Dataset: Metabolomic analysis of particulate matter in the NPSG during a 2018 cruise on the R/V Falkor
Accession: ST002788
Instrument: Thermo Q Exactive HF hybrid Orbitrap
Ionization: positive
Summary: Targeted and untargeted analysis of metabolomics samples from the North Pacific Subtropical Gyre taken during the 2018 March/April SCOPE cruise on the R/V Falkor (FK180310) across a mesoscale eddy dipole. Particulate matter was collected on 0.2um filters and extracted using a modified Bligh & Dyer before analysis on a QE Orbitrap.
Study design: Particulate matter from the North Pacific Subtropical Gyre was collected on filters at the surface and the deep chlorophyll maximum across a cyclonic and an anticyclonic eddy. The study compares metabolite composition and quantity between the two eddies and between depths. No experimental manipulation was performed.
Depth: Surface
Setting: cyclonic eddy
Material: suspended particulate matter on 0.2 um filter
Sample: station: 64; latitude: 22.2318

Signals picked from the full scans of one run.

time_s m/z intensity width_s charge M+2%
358 122.071 5.9e4 51 - -
358 161.133 5.7e4 50 - -
358 114.055 5.1e4 5 - -
359 222.134 9.3e4 22 - -
359 157.122 5.8e4 8 - -
359 150.058 5.4e4 12 - -
359 220.154 5.2e4 6 - -
359 84.056 5.1e4 11 - -
359 396.223 4.8e4 13 - -
359 149.117 4.8e4 6 - -
359 107.072 5.9e4 13 - -
359 167.154 5.2e4 48 - -
359 186.039 4.9e4 12 - -
360 141.031 2.1e5 45 - -
360 173.081 8.3e4 157 - -
360 143.107 6.4e4 50 - -
360 153.102 6.1e4 60 - -
360 172.116 5.0e4 8 - -
361 136.051 2.2e5 25 - -
361 71.050 4.8e4 28 - -
361 85.029 4.8e4 20 - -
364 93.138 6.5e4 16 - -
364 110.105 4.6e4 14 - -
365 139.143 2.1e5 24 - -
365 111.044 2.0e5 441 - -
365 241.144 2.0e5 488 - -
365 244.155 1.5e5 490 - -
365 108.081 6.5e4 59 - -
365 119.069 5.4e4 4 - -
365 142.086 5.0e4 10 - -
365 126.092 4.7e4 9 - -
366 154.086 1.3e5 495 - -
366 138.137 6.3e4 14 - -
366 159.117 6.2e4 30 - -
366 172.133 6.1e4 52 - -
366 344.207 5.3e4 20 - -
366 381.230 5.1e4 13 - -
366 268.155 4.9e4 14 - -
366 274.129 4.8e4 13 - -
366 251.985 4.7e4 12 - -
366 362.181 4.7e4 7 - -
366 84.045 4.3e4 8 - -
367 167.070 1.7e5 436 - -
367 83.050 7.2e4 156 - -
367 300.181 5.2e4 25 - -
367 111.067 4.9e4 9 - -
367 284.295 4.8e4 9 - -
367 466.265 4.2e4 13 - -
368 183.113 6.6e4 154 - -
368 88.040 5.6e4 12 - -
368 212.136 4.9e4 6 - -
368 149.082 4.4e4 7 - -
370 278.211 4.5e4 9 - -
371 438.270 5.2e4 14 - -
371 167.118 4.3e4 13 - -
371 102.055 4.3e4 7 - -
372 205.090 1.7e5 18 - -
372 260.186 5.4e4 6 - -
372 129.957 5.0e4 5 - -
372 251.985 4.4e4 5 - -
372 142.123 4.4e4 13 - -
372 102.067 4.2e4 7 - -
373 155.070 2.1e5 475 - -
373 208.116 6.1e4 6 - -
373 119.069 6.1e4 28 - -
373 259.154 5.6e4 47 - -
373 113.071 5.3e4 52 - -
374 137.060 7.7e4 196 - -
374 188.071 6.1e4 18 - -
374 281.175 5.6e4 12 - -
374 101.071 4.9e4 11 - -
374 277.199 4.4e4 7 - -
375 137.133 5.6e4 37 - -
375 200.128 5.5e4 22 - -
375 205.097 5.0e4 13 - -
375 84.045 4.7e4 6 - -
375 126.092 4.4e4 11 - -
376 176.128 3.1e5 20 - -
376 348.149 1.5e5 20 - -
376 151.148 1.0e5 171 - -
376 376.197 6.4e4 123 - -
376 191.089 5.5e4 11 - -
376 318.228 5.5e4 29 - -
376 258.170 4.9e4 9 - -
376 103.087 4.6e4 6 - -
376 432.259 4.5e4 10 - -
376 309.168 4.3e4 4 - -
377 205.123 4.9e4 23 - -
379 235.132 4.7e4 8 - -
380 127.076 2.9e5 152 - -
381 142.086 5.2e4 10 - -
382 396.223 4.3e4 10 - -
383 225.079 2.2e5 22 - -
383 201.025 1.2e5 17 - -
384 212.136 4.7e4 11 - -
384 110.069 4.4e4 8 - -
385 266.075 5.2e4 6 - -
385 274.129 4.0e4 6 - -
386 244.093 8.2e4 17 - -
386 240.142 5.2e4 10 - -
